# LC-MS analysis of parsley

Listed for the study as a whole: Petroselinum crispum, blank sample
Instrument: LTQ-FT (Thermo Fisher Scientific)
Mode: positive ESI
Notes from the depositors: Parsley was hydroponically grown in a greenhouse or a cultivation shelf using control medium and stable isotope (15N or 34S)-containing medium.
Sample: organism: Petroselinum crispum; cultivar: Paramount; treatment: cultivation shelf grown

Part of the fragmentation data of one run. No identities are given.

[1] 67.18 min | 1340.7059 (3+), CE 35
# mz|norm. int.
622.0619|631
1053.1655|800
1120.3695|767
1371.5990|890
1392.9309|594
1440.3759|753
1476.1771|999
1608.8934|639
1617.3815|500
1618.1516|631

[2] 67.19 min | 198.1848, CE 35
# mz|norm. int.
69.0445|407
80.9597|483
83.0619|999
93.0088|433
95.0380|462
97.0425|818
100.0961|350
106.9285|492
111.0835|308
121.0493|423

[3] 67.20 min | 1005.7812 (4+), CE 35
# mz|norm. int.
860.1267|313
873.2239|358
881.3914|477
921.8613|473
959.1774|447
961.9935|557
977.7849|336
987.4062|999
1080.2744|359
1416.8828|359

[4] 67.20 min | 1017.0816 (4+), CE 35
# mz|norm. int.
308.1451|264
854.5189|999
891.4861|225
892.2949|216
972.2987|394
982.2360|228
991.3781|309
996.6003|316
998.4961|593
1000.1204|350

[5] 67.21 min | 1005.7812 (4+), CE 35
# mz|norm. int.
370.4178|414
843.7749|318
909.3280|342
951.4471|339
959.2174|337
967.6685|353
983.1643|565
987.4022|999
1045.9805|282
1046.6370|391

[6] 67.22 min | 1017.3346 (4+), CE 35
# mz|norm. int.
308.2700|265
699.5110|200
836.5795|196
854.4434|364
855.4093|219
983.4608|190
998.4530|999
999.8379|446
1004.0765|267
1276.4546|231

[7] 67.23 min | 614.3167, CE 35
# mz|norm. int.
412.9889|153
465.2720|164
537.3881|171
554.8989|239
558.1597|177
565.5779|172
570.2640|188
595.4351|999
596.4050|305
597.6324|226

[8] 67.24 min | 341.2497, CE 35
# mz|norm. int.
247.1969|44
305.3691|47
323.2894|999

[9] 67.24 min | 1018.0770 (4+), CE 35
# mz|norm. int.
878.7737|999
879.5964|429
914.3573|510
970.8645|638
1064.0813|752
1155.3774|659
1156.4423|553
1183.5378|435
1247.2986|316
1269.0487|365

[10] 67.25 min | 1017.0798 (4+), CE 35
# mz|norm. int.
308.2080|332
666.4731|216
836.4097|330
854.3351|374
887.2330|245
972.1453|262
982.7368|316
996.0574|187
998.4360|999
1000.4116|581

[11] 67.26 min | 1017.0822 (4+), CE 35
# mz|norm. int.
761.6178|251
836.2190|347
854.3573|929
855.5312|275
887.4673|375
955.9585|250
991.6664|371
998.5305|999
999.5815|550
1000.7610|366

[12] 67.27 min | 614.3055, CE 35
# mz|norm. int.
448.1694|150
461.4254|226
525.0167|196
569.5352|198
583.8417|191
591.1414|154
595.5746|999
596.4020|349
597.1817|160
604.9736|162

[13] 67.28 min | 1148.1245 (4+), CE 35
# mz|norm. int.
826.9885|183
876.5033|163
926.2806|170
1334.5880|999
1335.5345|171
1369.7970|162
1370.4552|202
1419.6348|468
1468.9359|304
1525.6068|172

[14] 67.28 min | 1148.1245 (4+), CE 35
# mz|norm. int.
770.7206|425
803.9355|174
869.5103|203
876.5713|365
961.4377|185
1026.2858|201
1130.6678|237
1334.4481|999
1369.8477|608
1419.5579|218

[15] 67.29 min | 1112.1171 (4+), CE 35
# mz|norm. int.
383.5201|63
407.4918|101
726.4077|79
859.8075|236
965.4840|114
1025.5112|143
1075.5831|100
1363.7601|274
1408.9680|134
1518.3536|999

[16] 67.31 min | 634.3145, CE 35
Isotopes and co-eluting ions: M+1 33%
# mz|norm. int.
209.1161|120
359.2678|757
385.2686|118
402.2811|204
488.3726|82
504.7429|124
505.3876|999
559.5096|119
615.3853|126
616.3848|148

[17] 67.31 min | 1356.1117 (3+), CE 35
# mz|norm. int.
1198.3198|930
1231.9984|271
1246.9534|172
1247.6810|422
1303.6174|145
1461.0443|146
1648.1204|250
1648.7374|138
1796.5636|333
1797.2101|999

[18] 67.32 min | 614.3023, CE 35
# mz|norm. int.
413.4938|308
477.4815|246
498.9557|208
533.5413|318
541.0459|295
553.4307|303
578.5867|198
595.4184|999
596.3217|827
597.3132|374

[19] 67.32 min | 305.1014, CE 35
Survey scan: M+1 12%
# mz|norm. int.
203.0010|999

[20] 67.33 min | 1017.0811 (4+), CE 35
# mz|norm. int.
878.5957|762
879.5037|794
970.6611|832
971.4020|582
1063.6617|823
1120.2109|466
1155.2104|999
1156.0208|789
1183.4685|380
1247.6619|477

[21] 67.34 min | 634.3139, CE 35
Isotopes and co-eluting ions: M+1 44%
# mz|norm. int.
209.1039|144
274.2155|58
359.2117|753
385.2264|121
402.1996|176
488.2681|132
505.2364|999
559.3572|127
615.3192|73
616.4699|80

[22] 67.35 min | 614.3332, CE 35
# mz|norm. int.
363.3959|170
401.0564|169
457.2806|180
521.8584|219
533.6630|394
547.8033|345
570.9394|285
581.3323|291
595.3617|999
596.4479|923

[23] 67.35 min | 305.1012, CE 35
# mz|norm. int.
202.9852|999

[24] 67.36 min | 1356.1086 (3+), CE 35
# mz|norm. int.
1198.6228|729
1232.4902|179
1247.6951|321
1248.3309|152
1303.6550|92
1304.6057|109
1404.3099|112
1648.6744|201
1796.6681|159
1797.5906|999

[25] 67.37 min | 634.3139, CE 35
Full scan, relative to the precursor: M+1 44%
# mz|norm. int.
209.1415|116
359.2345|672
360.3043|183
385.2604|79
402.2206|211
488.2738|133
505.3065|999
506.3508|227
559.3222|78
617.4098|76

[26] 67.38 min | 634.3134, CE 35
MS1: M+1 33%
# mz|norm. int.
209.0794|157
274.1056|60
359.2090|839
385.3555|89
402.1526|229
488.3221|139
505.2396|999
559.5255|124
615.2841|51
616.4410|74

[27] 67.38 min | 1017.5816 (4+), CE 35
# mz|norm. int.
765.6479|357
855.0822|999
878.8458|359
955.8135|395
957.8813|415
970.5570|817
999.1570|389
1198.1714|627
1247.5496|537
1268.7172|414

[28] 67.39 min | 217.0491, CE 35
# mz|norm. int.
161.0911|73
173.1178|155
185.0411|357
189.0296|225
201.9755|999

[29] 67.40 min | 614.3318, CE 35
# mz|norm. int.
465.3187|162
478.3911|133
483.4292|189
549.0406|218
568.4978|196
570.0217|141
581.4289|297
595.3190|999
596.3288|950
598.4332|163

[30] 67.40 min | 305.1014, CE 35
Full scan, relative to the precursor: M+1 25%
# mz|norm. int.
203.0185|999

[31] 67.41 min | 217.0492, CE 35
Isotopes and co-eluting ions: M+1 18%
# mz|norm. int.
161.1021|64
173.0001|163
185.0696|365
189.0877|243
202.0543|999

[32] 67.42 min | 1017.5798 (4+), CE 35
# mz|norm. int.
765.4728|330
837.5752|384
854.3552|290
878.6919|790
879.8667|355
970.8113|567
998.3197|400
999.0576|367
1063.7382|766
1155.2087|999

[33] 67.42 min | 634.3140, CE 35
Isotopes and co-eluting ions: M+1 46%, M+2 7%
# mz|norm. int.
209.0669|107
274.1365|66
359.1956|672
360.2883|145
385.2009|73
402.2291|207
488.3576|79
505.2841|999
506.3732|212
559.3904|103

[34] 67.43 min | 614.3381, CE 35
# mz|norm. int.
399.2343|161
429.2448|160
430.8830|228
525.0003|257
533.6157|277
570.5333|167
586.3891|157
595.4435|572
596.4071|999
597.4844|199

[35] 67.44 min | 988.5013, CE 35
# mz|norm. int.
661.4904|53
679.5289|586
697.4510|125
808.5870|94
826.5151|999
841.4426|71
859.6132|132
970.3109|76

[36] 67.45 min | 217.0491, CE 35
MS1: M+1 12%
# mz|norm. int.
161.0971|66
173.0811|165
185.0743|394
189.0508|218
201.9658|999

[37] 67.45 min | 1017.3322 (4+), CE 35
# mz|norm. int.
765.7345|566
851.2435|339
855.3019|322
878.5614|444
970.6992|999
999.6375|345
1063.8081|584
1154.9039|558
1183.1128|583
1247.4899|670

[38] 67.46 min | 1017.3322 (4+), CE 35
# mz|norm. int.
765.5857|383
854.5819|528
855.6611|460
878.5355|475
970.7859|999
998.6958|488
999.6675|383
1064.0383|568
1183.1896|723
1332.6350|414

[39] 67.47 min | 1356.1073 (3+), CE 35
# mz|norm. int.
1198.2590|674
1219.0100|106
1231.9138|234
1247.3464|310
1304.1088|126
1404.1305|113
1460.5626|115
1591.3248|100
1647.9443|136
1796.9830|999

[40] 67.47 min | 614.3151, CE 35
# mz|norm. int.
366.7424|289
398.2749|383
541.4630|254
542.4756|229
553.3173|356
555.3347|302
569.4915|282
595.4314|999
596.4301|917
607.7393|209

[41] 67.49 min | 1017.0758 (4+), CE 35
# mz|norm. int.
878.6123|801
879.5494|475
970.8228|999
999.1992|508
1063.5997|401
1120.1241|351
1155.1102|362
1156.0356|520
1183.4636|524
1247.3407|524

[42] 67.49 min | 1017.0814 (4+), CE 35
# mz|norm. int.
766.3857|282
827.4863|279
836.1600|427
854.3656|999
855.5035|379
933.9872|278
935.4481|420
992.0714|298
998.7100|431
1063.6177|279

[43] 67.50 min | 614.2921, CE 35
# mz|norm. int.
434.3532|155
530.8925|180
532.9698|243
541.2900|145
555.3892|155
565.0312|153
569.2384|155
582.4321|236
595.4590|999
596.4413|951

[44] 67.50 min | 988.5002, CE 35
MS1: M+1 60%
# mz|norm. int.
661.5500|40
679.4659|622
697.4924|196
808.4612|151
826.5613|999
841.4832|86
859.5221|61
970.4902|86

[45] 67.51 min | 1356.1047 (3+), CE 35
# mz|norm. int.
1198.2684|858
1231.7758|180
1247.4814|510
1303.6172|102
1404.0519|172
1460.6992|204
1534.3026|82
1648.2153|215
1796.5587|437
1797.2096|999

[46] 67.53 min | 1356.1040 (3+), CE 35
# mz|norm. int.
570.5193|96
1198.2560|737
1231.9532|181
1247.2932|308
1247.9814|153
1404.1852|121
1533.9807|78
1648.2811|125
1796.9706|999
1847.5387|81

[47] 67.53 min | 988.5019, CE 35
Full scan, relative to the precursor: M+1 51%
# mz|norm. int.
661.5656|82
679.5323|564
697.4043|133
790.5981|52
808.5421|103
826.4550|999
841.5216|70
859.5433|72
904.8037|56
970.6284|70

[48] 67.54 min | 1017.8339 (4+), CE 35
# mz|norm. int.
765.5551|411
815.3792|289
878.7520|782
970.6934|612
1063.7058|536
1155.4808|999
1156.2301|702
1183.4838|523
1247.6543|545
1268.7537|313

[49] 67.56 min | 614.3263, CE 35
# mz|norm. int.
378.4303|218
397.3458|267
526.4604|233
533.5015|306
555.4613|258
569.4826|242
581.5030|248
582.3433|321
595.5241|999
596.4160|856

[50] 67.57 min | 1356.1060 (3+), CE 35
# mz|norm. int.
1183.2393|198
1198.1233|876
1231.9053|212
1247.2212|420
1303.9122|143
1403.9315|153
1534.1176|220
1648.0454|229
1796.6886|999
1797.5641|180

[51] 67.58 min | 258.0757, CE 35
# mz|norm. int.
157.1508|101
185.0825|101
216.2025|219
217.0662|165
229.1658|223
230.1289|195
236.9647|111
239.2458|760
240.1766|999
241.0383|165

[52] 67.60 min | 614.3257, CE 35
# mz|norm. int.
417.7683|266
513.2932|364
525.6339|202
533.4698|287
546.6921|188
578.3426|181
581.2901|295
582.4133|427
595.3992|999
596.3795|743

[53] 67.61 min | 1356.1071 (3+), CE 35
# mz|norm. int.
570.5173|111
1183.4741|161
1198.1096|794
1231.9127|202
1247.2596|214
1304.1580|122
1460.4821|96
1533.9513|102
1648.1844|236
1796.7380|999

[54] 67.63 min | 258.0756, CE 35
# mz|norm. int.
214.1540|136
217.0064|484
229.0488|210
230.2048|313
238.0486|137
239.1810|793
240.2131|999
241.1058|138
245.8804|128
247.0123|199

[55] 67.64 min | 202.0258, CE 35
# mz|norm. int.
145.9595|56
173.9495|999

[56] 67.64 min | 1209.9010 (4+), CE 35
# mz|norm. int.
866.9508|297
885.2861|442
914.9874|696
993.4845|278
1054.3201|406
1132.2777|387
1174.1205|399
1191.6672|999
1451.3003|551
1476.1277|562

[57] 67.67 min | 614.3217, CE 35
# mz|norm. int.
395.8339|227
449.1920|216
505.8494|230
533.3609|442
578.3569|220
581.5893|568
585.4104|245
595.3945|999
596.4164|853
601.6851|220

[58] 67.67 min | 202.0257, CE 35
# mz|norm. int.
145.9802|55
173.9565|999

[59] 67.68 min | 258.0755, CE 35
# mz|norm. int.
76.9648|187
198.0363|144
215.1687|167
217.0798|405
229.1795|176
230.1946|188
235.0073|172
237.1420|232
239.1541|999
240.1888|724

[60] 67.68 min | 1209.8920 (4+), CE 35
# mz|norm. int.
813.0519|254
1047.4634|690
1164.1206|999
1191.5404|721
1192.9901|439
1249.9604|367
1331.8964|499
1400.2678|366
1451.4543|798
1560.4204|499
